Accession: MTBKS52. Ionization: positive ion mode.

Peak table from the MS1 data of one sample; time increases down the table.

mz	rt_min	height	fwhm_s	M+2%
246.951	1.53	1.0e1	3	-
113.964	1.56	3.4e1	7	-
188.092	1.56	2.3e1	5	-
186.963	1.56	1.4e1	8	-
117.940	1.56	1.4e1	4	-
256.123	1.58	2.3e1	5	-
332.135	1.58	1.2e1	4	-
114.967	1.58	1.0e1	4	-
385.087	1.58	9.5e0	3	-
142.958	1.58	9.1e0	5	-
130.048	1.59	4.4e1	6	-
128.947	1.59	3.3e1	3	-
170.081	1.62	2.7e1	6	-
141.955	1.63	6.6e1	12	-
228.969	1.63	4.1e1	4	-
104.107	1.63	1.4e1	4	-
256.949	1.65	1.3e1	3	-
158.960	1.66	5.1e1	11	-
117.935	1.66	1.2e1	9	-
186.954	1.67	1.6e1	6	-
514.124	1.68	2.1e1	3	-
113.961	1.69	2.5e1	5	-
117.932	1.69	1.0e1	5	-
643.159	1.70	3.3e1	6	-
182.080	1.70	1.9e1	8	-
145.929	1.70	1.7e1	8	-
143.954	1.70	1.5e1	5	-
141.958	1.71	6.0e1	14	-
121.062	1.71	2.1e1	8	-
128.951	1.72	4.2e1	13	-
202.949	1.72	9.0e0	4	-
166.056	1.74	4.3e1	8	-
128.948	1.75	3.4e1	6	-
139.015	1.76	1.2e1	3	-
139.959	1.77	8.8e0	4	-
128.947	1.80	2.4e1	3	-
143.957	1.81	1.6e1	7	-
568.119	1.83	1.1e1	3	-
130.965	1.84	3.7e1	21	-
330.055	1.84	3.5e1	3	-
292.026	1.85	1.5e1	3	-
387.974	1.86	1.1e1	3	-
119.052	1.88	2.5e1	4	-
229.151	1.89	4.8e1	5	-
409.074	1.89	3.1e1	3	-
298.563	1.89	4.3e1	4	-
346.052	1.90	5.7e1	3	-
289.968	1.90	5.6e1	3	-
217.953	1.90	2.8e1	3	-
152.053	1.90	2.2e1	2	-
145.966	1.90	9.1e0	5	-
269.157	1.91	3.1e1	3	-
130.967	1.92	2.8e1	4	-
142.048	1.94	1.8e1	4	-
159.026	1.94	1.7e1	5	-
114.963	1.94	1.0e1	5	-
130.963	1.95	3.4e1	9	-
170.038	1.95	3.4e1	3	-
349.072	1.96	3.6e1	5	-
219.125	2.00	1.8e1	3	-
702.126	2.01	2.7e1	4	-
308.071	2.01	1.0e1	4	-
649.199	2.02	1.7e1	3	-
130.968	2.04	3.6e1	6	-
152.054	2.06	5.2e1	2	-
116.069	2.06	1.9e1	5	-
143.951	2.08	9.8e0	4	-
128.950	2.09	3.4e1	14	-
241.152	2.10	2.6e1	5	-
117.932	2.10	1.2e1	5	-
130.963	2.11	3.7e1	3	-
322.078	2.11	1.2e1	7	-
141.957	2.12	4.7e1	22	-
184.060	2.14	2.3e1	3	-
357.238	2.17	1.2e1	3	-
143.955	2.17	9.1e0	5	-
145.928	2.18	1.8e1	7	-
261.140	2.20	4.8e1	5	-
111.022	2.20	1.8e1	6	-
114.972	2.21	9.9e0	3	-
130.963	2.22	4.3e1	5	-
114.967	2.23	1.4e1	3	-
182.963	2.23	1.0e1	5	-
335.134	2.27	3.5e1	2	-
159.966	2.27	8.3e0	8	-
112.957	2.28	1.3e1	21	-
112.953	2.30	1.0e1	19	-
115.963	2.32	1.1e1	7	-
113.962	2.34	5.2e1	28	-
286.137	2.34	1.9e1	4	-
139.029	2.37	1.3e1	5	-
141.052	2.38	8.1e0	6	-
111.018	2.39	2.2e1	6	-
271.075	2.40	9.1e0	4	-
120.078	2.42	8.1e0	3	-
260.193	2.44	9.1e0	4	-
121.084	2.44	9.0e0	4	-
114.971	2.44	1.5e1	4	-
143.073	2.44	1.2e1	2	-
115.960	2.48	8.1e0	7	-
111.016	2.49	1.6e1	8	-
141.960	2.50	3.7e1	4	-
434.158	2.50	2.6e1	2	-
100.509	2.52	1.1e1	11	-
247.958	2.53	1.1e1	3	-
128.951	2.55	4.3e1	9	-
107.047	2.55	1.6e1	5	-
131.047	2.56	6.6e1	3	-
149.060	2.56	3.7e1	5	-
103.052	2.56	3.0e1	2	-
149.054	2.57	4.2e1	3	-
338.102	2.57	2.7e1	7	-
745.366	2.58	1.8e1	7	-
128.948	2.61	4.1e1	4	-
111.016	2.61	1.9e1	5	-
368.095	2.62	4.4e1	3	-
149.956	2.62	9.1e0	4	-
145.927	2.64	1.2e1	4	-
308.096	2.66	2.8e1	5	-
157.999	2.66	1.6e1	4	-
112.959	2.66	1.2e1	6	-
195.122	2.67	2.0e1	3	-
114.964	2.67	1.3e1	4	-
355.094	2.68	1.4e1	3	-
128.949	2.69	4.0e1	6	-
115.967	2.69	1.1e1	4	-
112.006	2.70	1.1e1	5	-
111.019	2.71	1.9e1	7	-
126.954	2.71	9.1e0	5	-
404.143	2.73	6.6e1	8	-
173.129	2.73	1.3e1	4	-
143.954	2.75	1.4e1	4	-
113.963	2.76	4.9e1	15	-
243.128	2.78	1.0e1	2	-
259.042	2.79	5.7e1	3	-
110.020	2.79	1.1e1	3	-
330.993	2.80	1.9e1	4	-
405.147	2.80	1.6e1	4	-
516.220	2.80	1.5e1	4	-
130.965	2.81	5.8e1	41	-
128.948	2.82	4.4e1	7	-
132.102	2.87	1.8e1	4	-
186.957	2.88	2.5e1	5	-
156.967	2.88	8.1e0	10	-
117.937	2.89	9.0e0	3	-
231.169	2.92	2.4e1	4	-
169.973	2.92	8.1e0	6	-
135.100	2.93	2.4e1	5	-
363.156	2.93	1.8e1	3	-
243.138	2.93	1.6e1	4	-
128.952	2.94	5.0e1	12	-
128.947	2.96	3.9e1	7	-
186.952	2.98	3.1e1	6	-
145.930	2.98	1.7e1	7	-
111.019	2.98	1.3e1	7	-
359.223	2.98	8.1e0	5	-
114.969	3.01	1.3e1	16	-
112.956	3.02	1.1e1	5	-
117.931	3.03	1.0e1	4	-
159.958	3.05	1.1e1	5	-
100.505	3.05	9.1e0	4	-
141.956	3.06	3.8e1	12	-
502.112	3.07	2.1e1	3	-
110.016	3.07	9.9e0	5	-
169.974	3.08	9.1e0	4	-
112.016	3.08	9.1e0	6	-
197.993	3.09	1.7e1	4	-
231.169	3.10	3.7e1	5	-
229.152	3.12	4.4e1	3	-
186.953	3.12	3.0e1	4	-
700.151	3.17	3.7e1	4	-
157.079	3.18	9.1e0	5	-
145.934	3.21	1.2e1	5	-
115.965	3.21	1.3e1	7	-
141.961	3.22	3.3e1	5	-
110.012	3.24	1.0e1	4	-
117.933	3.24	8.2e0	4	-
111.017	3.26	2.6e1	24	-
141.955	3.27	3.9e1	3	-
112.955	3.28	1.2e1	5	-
114.074	3.28	8.1e0	4	-
727.198	3.29	2.6e1	6	-
128.949	3.31	4.4e1	10	-
186.953	3.32	3.1e1	6	-
420.135	3.32	2.4e1	3	-
171.060	3.33	2.0e1	4	-
100.510	3.35	9.1e0	4	-
130.964	3.36	5.4e1	15	-
730.154	3.37	1.7e1	4	-
112.011	3.37	1.3e1	5	-
599.147	3.37	3.0e1	6	-
581.133	3.38	3.0e1	4	-
114.968	3.41	1.3e1	5	-
169.976	3.41	1.3e1	8	-
158.002	3.42	2.0e1	16	-
117.932	3.42	1.0e1	3	-
147.042	3.43	1.9e1	2	-
186.956	3.46	3.3e1	10	-
113.962	3.47	5.8e1	39	-
141.959	3.47	3.8e1	11	-
